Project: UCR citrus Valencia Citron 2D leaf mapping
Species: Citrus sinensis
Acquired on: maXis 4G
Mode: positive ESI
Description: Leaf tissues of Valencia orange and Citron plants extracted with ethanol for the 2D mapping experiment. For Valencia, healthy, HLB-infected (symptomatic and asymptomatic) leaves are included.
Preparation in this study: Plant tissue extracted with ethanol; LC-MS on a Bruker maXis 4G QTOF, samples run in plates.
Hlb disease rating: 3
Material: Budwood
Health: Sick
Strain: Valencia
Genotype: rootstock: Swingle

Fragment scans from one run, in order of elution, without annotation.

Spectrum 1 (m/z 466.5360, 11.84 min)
83.090 = 41
139.114 = 34
151.072 = 37
173.029 = 41
184.893 = 110
238.852 = 46
274.809 = 37
284.842 = 44
398.918 = 54
423.322 = 70
426.718 = 39
428.983 = 48
440.855 = 44
466.538 = 999

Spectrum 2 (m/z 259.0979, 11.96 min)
171.065 = 67
177.055 = 135
196.065 = 99
205.047 = 62
210.891 = 75
217.049 = 143
217.094 = 62
227.069 = 83
228.891 = 99
229.051 = 140
229.085 = 57
254.912 = 96
256.901 = 60
259.099 = 999

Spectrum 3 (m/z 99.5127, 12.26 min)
74.940 = 106
82.068 = 229
88.004 = 581
97.010 = 999

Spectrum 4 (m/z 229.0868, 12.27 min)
80.950 = 91
119.976 = 127
161.068 = 100
162.976 = 114
165.070 = 100
165.964 = 127
184.882 = 91
185.066 = 100
186.982 = 123
201.087 = 127
202.037 = 95
213.054 = 114
215.068 = 132
229.089 = 999

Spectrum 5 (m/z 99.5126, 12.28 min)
82.068 = 252
88.004 = 150
89.000 = 161
91.922 = 204
92.950 = 91
97.010 = 999
98.011 = 129

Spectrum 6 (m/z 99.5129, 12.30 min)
88.006 = 187
97.012 = 999
98.011 = 143

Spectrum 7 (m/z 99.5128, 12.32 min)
92.068 = 69
92.964 = 219
97.009 = 999
97.056 = 64

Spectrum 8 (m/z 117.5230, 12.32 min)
74.938 = 999
76.929 = 799
93.954 = 599
100.039 = 685
110.957 = 657

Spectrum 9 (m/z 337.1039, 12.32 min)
111.090 = 111
135.110 = 67
184.884 = 67
213.039 = 111
219.081 = 83
296.344 = 75
329.886 = 87
335.219 = 158
337.107 = 999

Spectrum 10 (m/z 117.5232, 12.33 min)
85.943 = 999

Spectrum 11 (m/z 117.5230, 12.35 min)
76.933 = 500
77.904 = 856
94.945 = 999

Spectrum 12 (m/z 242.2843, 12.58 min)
86.102 = 81
115.958 = 93
132.967 = 56
159.055 = 68
178.956 = 153
183.011 = 157
200.119 = 105
201.103 = 60
227.069 = 89
228.884 = 77
239.877 = 64
240.225 = 85
242.287 = 999

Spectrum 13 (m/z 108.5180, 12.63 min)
97.013 = 970
98.013 = 999
98.925 = 617
106.015 = 793

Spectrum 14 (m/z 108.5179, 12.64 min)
98.012 = 999

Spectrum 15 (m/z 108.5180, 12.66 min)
98.954 = 539
106.015 = 999
107.016 = 519

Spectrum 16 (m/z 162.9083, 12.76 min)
77.020 = 172
107.089 = 321
117.981 = 918
120.942 = 184
123.094 = 287
124.117 = 368
125.071 = 264
136.079 = 321
148.074 = 138
148.097 = 241
162.911 = 999

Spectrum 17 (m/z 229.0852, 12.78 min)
119.976 = 278
128.963 = 90
147.948 = 144
163.966 = 174
171.046 = 111
175.036 = 121
181.974 = 127
184.890 = 114
185.063 = 151
186.981 = 251
187.981 = 134
211.968 = 127
213.044 = 127
229.088 = 999

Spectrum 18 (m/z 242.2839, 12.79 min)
80.948 = 59
90.972 = 104
107.963 = 120
133.978 = 101
158.961 = 45
179.986 = 51
184.866 = 77
199.220 = 56
201.982 = 72
202.995 = 48
210.921 = 48
223.175 = 45
233.904 = 85
242.287 = 999

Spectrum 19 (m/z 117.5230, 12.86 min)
93.946 = 944
94.943 = 999

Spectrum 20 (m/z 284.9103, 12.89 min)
205.092 = 144
210.884 = 460
212.882 = 144
233.902 = 590
238.880 = 167
241.274 = 144
243.877 = 135
252.910 = 177
261.893 = 999
262.897 = 228
263.886 = 135
279.905 = 753
283.119 = 144
283.284 = 195

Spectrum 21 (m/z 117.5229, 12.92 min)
75.948 = 833
76.931 = 999

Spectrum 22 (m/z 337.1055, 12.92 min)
90.975 = 71
141.114 = 81
165.002 = 98
170.969 = 77
177.167 = 111
189.048 = 64
218.124 = 77
223.035 = 74
251.806 = 71
270.787 = 111
284.134 = 84
335.211 = 77
335.263 = 101
337.104 = 999

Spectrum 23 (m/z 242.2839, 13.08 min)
90.978 = 58
113.133 = 55
180.075 = 55
186.110 = 45
196.972 = 65
198.002 = 63
199.227 = 50
201.078 = 78
203.001 = 53
203.118 = 63
215.053 = 50
226.184 = 90
238.885 = 53
242.281 = 999

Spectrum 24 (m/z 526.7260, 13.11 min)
149.092 = 112
190.902 = 999
191.904 = 227
206.919 = 129
208.913 = 375
226.950 = 245
253.891 = 174
321.771 = 116
385.054 = 143
388.007 = 183
469.783 = 156
484.359 = 125
501.727 = 134
523.600 = 192

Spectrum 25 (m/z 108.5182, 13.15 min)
97.011 = 999
105.994 = 400

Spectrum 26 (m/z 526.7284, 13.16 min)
190.901 = 999
195.115 = 84
216.923 = 78
226.949 = 126
230.093 = 118
287.835 = 78
297.274 = 67
328.797 = 81
360.991 = 67
384.985 = 76
446.731 = 70
483.468 = 73
489.427 = 67
524.596 = 84

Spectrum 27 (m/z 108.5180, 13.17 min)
98.513 = 551
99.512 = 999
108.515 = 979

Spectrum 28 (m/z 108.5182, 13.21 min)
93.068 = 964
98.013 = 999

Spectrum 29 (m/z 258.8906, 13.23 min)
89.050 = 268
90.978 = 671
125.062 = 492
131.087 = 492
132.058 = 417
136.108 = 522
148.046 = 373
189.060 = 492
205.042 = 402
216.992 = 611
217.048 = 999
217.090 = 373
233.901 = 313
243.072 = 328

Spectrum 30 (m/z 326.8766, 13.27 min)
90.976 = 999
158.963 = 866
192.872 = 236
210.884 = 271
228.888 = 138
233.905 = 418
239.076 = 138
240.882 = 157
243.857 = 138
243.883 = 197
261.894 = 413
263.888 = 162
264.888 = 182
279.911 = 300

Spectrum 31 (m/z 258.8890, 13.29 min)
90.978 = 999
115.054 = 154
154.073 = 269
170.073 = 173
178.087 = 173
178.105 = 199
210.888 = 192
214.097 = 154
228.062 = 186
229.042 = 243
237.808 = 250
240.147 = 179
244.071 = 167
257.147 = 173

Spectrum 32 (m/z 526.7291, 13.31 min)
167.106 = 84
188.906 = 226
190.903 = 999
190.970 = 93
191.903 = 171
192.910 = 130
208.911 = 164
209.917 = 136
226.053 = 99
385.351 = 84
445.160 = 81
523.591 = 112
524.229 = 121
524.560 = 90

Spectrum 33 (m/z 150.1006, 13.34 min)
80.947 = 121
107.072 = 103
109.078 = 121
116.973 = 133
122.961 = 200
127.045 = 109
132.078 = 115
133.074 = 218
134.077 = 127
150.097 = 999

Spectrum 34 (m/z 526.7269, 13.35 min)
90.977 = 115
190.868 = 120
190.904 = 999
191.899 = 290
208.911 = 427
211.000 = 120
261.038 = 115
284.822 = 128
301.102 = 132
352.894 = 115
362.928 = 124
406.836 = 128
439.717 = 115
523.594 = 145

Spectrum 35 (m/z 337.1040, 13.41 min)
80.950 = 26
162.906 = 23
165.927 = 49
180.187 = 23
241.091 = 21
268.105 = 20
274.984 = 27
277.185 = 22
279.156 = 28
289.888 = 16
334.771 = 25
335.209 = 60
335.248 = 39
337.104 = 999

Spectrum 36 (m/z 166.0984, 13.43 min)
83.059 = 700
85.057 = 420
105.047 = 340
107.059 = 460
108.080 = 480
117.026 = 560
124.082 = 999
125.080 = 999
125.119 = 240
126.089 = 520
133.977 = 220
147.084 = 340
148.087 = 620
149.088 = 500

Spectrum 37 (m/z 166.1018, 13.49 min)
82.946 = 39
83.060 = 100
84.051 = 45
123.094 = 176
123.972 = 50
124.087 = 436
125.060 = 71
125.081 = 166
148.087 = 63
149.076 = 63
166.098 = 999

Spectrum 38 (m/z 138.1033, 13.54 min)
80.949 = 229
97.077 = 84
116.972 = 168
138.105 = 999

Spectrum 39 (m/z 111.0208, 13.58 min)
79.002 = 76
88.003 = 249
88.994 = 42
96.916 = 69
96.953 = 39
97.011 = 999
97.115 = 32
98.007 = 369
100.012 = 104
106.015 = 679
107.011 = 51
107.133 = 25
109.019 = 194

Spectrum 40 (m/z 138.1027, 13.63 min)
96.939 = 73
98.060 = 54
116.972 = 86
120.041 = 67
121.077 = 131
121.959 = 93
122.070 = 86
133.970 = 67
138.106 = 999

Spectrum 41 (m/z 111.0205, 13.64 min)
88.006 = 839
89.006 = 101
94.045 = 45
97.011 = 999
99.001 = 88
99.993 = 109
100.013 = 56
101.871 = 37
105.988 = 72
106.016 = 388
107.013 = 82
109.018 = 69
111.023 = 125

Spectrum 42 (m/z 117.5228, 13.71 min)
116.972 = 999
117.066 = 129
117.978 = 87

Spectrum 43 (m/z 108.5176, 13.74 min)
98.947 = 500
106.015 = 999

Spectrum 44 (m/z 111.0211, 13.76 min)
78.998 = 74
82.937 = 43
83.997 = 52
88.006 = 242
97.010 = 999
97.072 = 27
98.018 = 79
100.012 = 66
106.013 = 120
107.013 = 211
109.021 = 182
111.023 = 296

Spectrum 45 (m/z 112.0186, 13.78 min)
88.005 = 280
97.011 = 999
98.010 = 337
100.014 = 195
106.015 = 131
107.011 = 156
109.016 = 92
110.019 = 110

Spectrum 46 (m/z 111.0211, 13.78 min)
79.001 = 128
87.870 = 102
88.006 = 317
89.002 = 343
97.011 = 791
97.097 = 109
98.005 = 245
100.013 = 102
101.009 = 106
106.016 = 999
107.017 = 98
108.008 = 102
109.021 = 373
111.023 = 132

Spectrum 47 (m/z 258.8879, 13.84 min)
90.978 = 999
108.989 = 88
123.114 = 96
158.093 = 146
185.152 = 109
190.902 = 100
192.074 = 100
202.028 = 171
216.115 = 117
217.050 = 109
226.061 = 96
251.913 = 109
257.172 = 234
257.269 = 188

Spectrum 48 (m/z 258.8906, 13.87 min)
90.977 = 999
91.979 = 78
92.973 = 71
132.068 = 78
134.035 = 57
149.112 = 84
157.075 = 61
189.053 = 105
190.970 = 64
202.026 = 91
227.057 = 64
229.119 = 101
243.072 = 122
257.140 = 162

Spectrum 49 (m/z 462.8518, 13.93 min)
90.978 = 494
133.084 = 115
138.051 = 100
156.017 = 107
158.967 = 819
172.112 = 119
184.884 = 115
209.127 = 100
226.952 = 999
231.149 = 107
243.939 = 115
399.033 = 115
417.211 = 107
420.256 = 111

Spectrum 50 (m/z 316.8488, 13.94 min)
80.947 = 999
82.947 = 189
107.971 = 141
138.051 = 160
148.935 = 203
150.933 = 108
157.001 = 104
158.073 = 151
184.891 = 118
190.100 = 90
213.152 = 127
248.858 = 108
275.825 = 99
315.190 = 179

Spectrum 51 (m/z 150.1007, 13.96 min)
82.943 = 65
108.084 = 111
109.041 = 122
110.049 = 88
110.068 = 103
111.067 = 92
121.073 = 84
121.965 = 80
123.053 = 54
124.959 = 84
133.077 = 134
134.059 = 111
134.098 = 92
150.102 = 999

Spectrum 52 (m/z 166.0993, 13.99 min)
108.063 = 47
109.077 = 181
123.089 = 128
123.947 = 41
124.068 = 186
124.086 = 449
125.085 = 172
148.066 = 84
148.093 = 90
166.100 = 999

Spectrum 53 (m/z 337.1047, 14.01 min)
78.976 = 46
120.987 = 53
148.093 = 46
175.107 = 66
190.901 = 35
237.108 = 88
241.053 = 51
262.224 = 40
269.130 = 42
270.890 = 37
317.009 = 59
321.307 = 42
335.178 = 75
337.102 = 999

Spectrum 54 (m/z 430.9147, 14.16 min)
90.977 = 157
130.983 = 68
158.962 = 134
190.972 = 61
202.900 = 59
226.951 = 999
227.961 = 79
260.887 = 61
261.109 = 79
320.873 = 109
390.052 = 68
429.124 = 73
429.206 = 143
429.238 = 70

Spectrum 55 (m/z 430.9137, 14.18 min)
80.949 = 211
90.977 = 999
128.952 = 104
158.962 = 184
159.964 = 135
160.123 = 119
226.951 = 980
227.945 = 108
265.108 = 104
281.257 = 104
294.933 = 154
362.921 = 392
415.253 = 115
429.277 = 150

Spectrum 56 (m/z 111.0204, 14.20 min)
83.999 = 298
84.044 = 179
88.003 = 681
89.000 = 225
94.049 = 132
97.011 = 999
97.103 = 265
98.006 = 417
100.007 = 179
100.129 = 119
105.028 = 179
106.015 = 728
109.018 = 231

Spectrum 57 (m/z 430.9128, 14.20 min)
82.944 = 70
158.961 = 319
162.916 = 85
184.885 = 106
190.917 = 85
226.906 = 48
226.951 = 999
227.957 = 50
228.130 = 48
289.185 = 52
296.864 = 52
371.145 = 52
416.973 = 52
429.327 = 63

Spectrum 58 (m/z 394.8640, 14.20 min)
90.978 = 677
116.993 = 95
158.964 = 409
178.986 = 87
208.967 = 107
226.955 = 999
248.983 = 169
277.164 = 83
280.039 = 91
309.182 = 91
323.147 = 103
366.188 = 95
393.203 = 194
393.296 = 161

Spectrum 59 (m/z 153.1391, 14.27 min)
109.076 = 62
110.067 = 39
111.057 = 44
111.084 = 74
112.087 = 74
113.039 = 56
113.099 = 67
125.091 = 74
134.093 = 49
135.069 = 56
135.122 = 85
153.141 = 999

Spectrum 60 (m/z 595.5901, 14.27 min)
90.977 = 668
158.958 = 316
216.922 = 582
226.955 = 999
258.886 = 460
268.307 = 366
282.319 = 683
310.310 = 359
362.924 = 474
506.574 = 352
520.582 = 295
592.357 = 331
593.597 = 431
595.588 = 891

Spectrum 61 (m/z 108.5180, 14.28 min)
93.828 = 736
98.946 = 999

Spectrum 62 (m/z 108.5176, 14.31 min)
81.044 = 963
97.009 = 999

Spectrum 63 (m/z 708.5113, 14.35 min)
226.949 = 211
383.142 = 189
439.203 = 360
440.206 = 113
495.268 = 622
496.270 = 549
551.331 = 287
607.391 = 594
608.389 = 135
663.461 = 999
664.465 = 301
706.149 = 203
706.470 = 245
708.507 = 954

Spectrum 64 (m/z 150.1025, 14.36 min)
80.949 = 674
82.063 = 155
90.980 = 155
91.058 = 194
108.080 = 131
132.081 = 112
133.077 = 204
136.103 = 184
150.100 = 999

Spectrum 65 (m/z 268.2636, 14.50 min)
80.946 = 102
83.086 = 158
90.978 = 117
101.073 = 90
105.035 = 87
111.117 = 90
123.116 = 94
125.127 = 98
139.145 = 90
156.139 = 102
186.988 = 87
209.985 = 98
226.253 = 143
268.267 = 999

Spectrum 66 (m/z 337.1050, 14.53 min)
80.948 = 47
82.948 = 51
99.080 = 53
114.096 = 73
125.133 = 67
202.969 = 51
261.158 = 49
268.996 = 53
270.978 = 84
290.875 = 73
296.333 = 51
311.007 = 51
333.199 = 69
337.103 = 999

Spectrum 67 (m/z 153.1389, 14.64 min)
111.014 = 55
111.091 = 47
124.088 = 75
133.974 = 41
134.071 = 51
153.141 = 999

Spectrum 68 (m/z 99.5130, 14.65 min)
78.997 = 165
88.005 = 871
88.999 = 50
93.953 = 56
97.011 = 999
98.007 = 391

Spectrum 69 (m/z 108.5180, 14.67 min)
77.995 = 75
87.005 = 992
87.989 = 59
88.006 = 130
89.088 = 59
90.943 = 87
96.009 = 359
97.010 = 313
97.952 = 59
98.014 = 999
98.951 = 43
105.015 = 128
106.017 = 231
107.018 = 181

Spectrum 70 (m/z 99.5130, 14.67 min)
74.939 = 24
79.000 = 76
87.003 = 36
88.005 = 459
89.003 = 71
92.948 = 26
96.010 = 79
96.972 = 29
97.010 = 999
98.008 = 211

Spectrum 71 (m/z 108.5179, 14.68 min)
77.005 = 63
86.007 = 65
87.003 = 729
88.005 = 162
90.948 = 91
93.938 = 51
94.013 = 71
95.011 = 93
95.029 = 55
96.010 = 999
97.012 = 114
98.014 = 843
105.016 = 83
106.016 = 61

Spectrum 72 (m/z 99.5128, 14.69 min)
87.005 = 113
87.916 = 23
88.004 = 256
88.024 = 43
89.001 = 22
90.948 = 42
92.948 = 44
93.002 = 45
96.010 = 112
97.010 = 999
98.008 = 85

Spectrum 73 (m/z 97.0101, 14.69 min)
77.987 = 104
87.005 = 999
94.013 = 91

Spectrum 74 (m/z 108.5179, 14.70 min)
78.000 = 43
85.005 = 40
87.004 = 999
90.948 = 24
96.011 = 686
97.011 = 117
98.013 = 383
99.942 = 24
104.996 = 40
105.015 = 123
106.015 = 35

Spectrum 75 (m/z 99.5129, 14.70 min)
78.998 = 41
86.001 = 43
87.004 = 296
88.006 = 297
88.025 = 52
89.933 = 33
96.009 = 402
97.010 = 999
98.009 = 161

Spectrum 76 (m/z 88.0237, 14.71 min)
78.001 = 999
85.007 = 482
86.007 = 827

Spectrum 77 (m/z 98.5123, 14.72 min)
82.994 = 34
86.007 = 30
87.004 = 999
88.005 = 68
88.023 = 32
90.950 = 58
95.013 = 63
96.010 = 742
96.915 = 28
97.010 = 281

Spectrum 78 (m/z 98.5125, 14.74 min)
78.002 = 35
86.009 = 63
87.004 = 999
88.004 = 67
88.018 = 33
90.947 = 94
95.012 = 109
96.009 = 719
97.007 = 116

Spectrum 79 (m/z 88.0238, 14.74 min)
77.001 = 372
78.060 = 999
86.006 = 929

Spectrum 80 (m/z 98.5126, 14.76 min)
77.998 = 43
86.006 = 33
87.005 = 999
88.005 = 32
90.949 = 36
95.014 = 38
96.010 = 737
97.011 = 101

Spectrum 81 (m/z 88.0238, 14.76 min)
77.998 = 341
86.010 = 999

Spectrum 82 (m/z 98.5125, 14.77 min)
77.999 = 52
87.005 = 865
88.006 = 28
90.948 = 56
95.012 = 61
96.010 = 999
97.006 = 33

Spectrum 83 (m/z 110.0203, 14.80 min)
78.000 = 56
86.007 = 38
87.005 = 999
88.005 = 28
90.946 = 28
95.012 = 62
96.010 = 918
97.011 = 39
98.014 = 66
99.014 = 294
105.015 = 90
108.019 = 21
110.020 = 131

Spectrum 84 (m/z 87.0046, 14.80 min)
84.993 = 218
85.006 = 257
87.005 = 999

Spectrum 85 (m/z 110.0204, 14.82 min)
77.999 = 51
86.007 = 56
87.005 = 999
95.012 = 42
96.010 = 730
97.011 = 42
98.016 = 50
99.014 = 204
105.015 = 85
106.016 = 24
108.020 = 26
110.020 = 74

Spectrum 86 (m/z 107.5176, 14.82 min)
77.001 = 141
77.990 = 150
86.006 = 999
87.003 = 369
88.006 = 102
88.953 = 73
95.012 = 577
96.007 = 500
97.007 = 209
98.011 = 121

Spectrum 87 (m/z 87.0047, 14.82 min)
77.002 = 980
87.004 = 999

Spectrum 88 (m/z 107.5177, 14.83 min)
86.007 = 999
87.005 = 512
95.012 = 543
96.010 = 301
104.018 = 127
105.015 = 115

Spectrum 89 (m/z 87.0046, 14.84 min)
85.007 = 195
87.005 = 999

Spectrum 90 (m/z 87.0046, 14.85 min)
77.003 = 811
87.002 = 999

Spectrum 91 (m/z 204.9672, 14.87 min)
91.954 = 236
114.973 = 236
130.974 = 302
135.945 = 264
137.953 = 396
175.037 = 292
176.973 = 434
180.957 = 264
181.029 = 226
181.958 = 594
183.029 = 302
185.057 = 519
192.039 = 999
204.970 = 613
